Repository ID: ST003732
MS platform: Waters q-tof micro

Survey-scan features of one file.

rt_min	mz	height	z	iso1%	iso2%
4.26	102.128	3.0e3	-	-	-
4.28	338.343	2.7e3	-	-	-
4.31	338.338	1.8e3	-	-	-
4.32	640.589	2.6e4	1	42	-
4.32	624.447	1.6e3	-	-	-
4.34	608.481	2.0e3	-	-	-
4.36	666.605	1.5e4	1	43	-
4.38	338.343	2.8e3	1	24	-
4.39	692.619	3.6e3	1	53	13
4.46	301.143	1.6e3	-	-	-
4.48	692.614	2.4e3	1	44	-
4.57	102.128	3.2e3	-	-	-
4.61	522.597	4.4e3	1	48	6
4.61	686.444	2.6e3	-	-	-
4.61	473.398	2.3e3	1	43	-
4.62	686.435	2.5e3	-	-	-
4.63	737.549	1.3e3	-	-	-
4.65	707.492	3.2e3	-	-	-
4.65	710.517	1.3e3	-	-	-
4.66	703.413	2.3e3	-	-	-
4.69	703.403	1.6e3	1	46	10
4.71	703.422	2.4e3	-	-	-
4.74	338.341	2.6e3	-	-	-
4.75	668.615	1.4e3	-	-	-
4.78	734.567	1.7e3	1	51	-
4.80	702.414	2.2e4	1	38	11
4.81	760.586	3.7e3	1	51	17
4.81	711.516	3.1e3	-	-	-
4.81	186.221	1.3e3	-	-	-
4.81	607.392	1.2e4	1	43	8
4.81	731.491	2.8e3	-	-	-
4.81	764.572	2.0e3	1	48	-
4.82	663.454	8.9e5	1	42	10
4.82	708.510	2.0e5	1	45	12
4.82	721.507	1.7e5	1	49	14
4.82	685.436	4.8e4	1	47	12
4.82	736.543	4.6e4	1	48	13
4.82	707.492	4.3e4	-	-	-
4.82	680.481	3.3e4	1	46	-
4.83	732.500	1.5e3	-	-	-
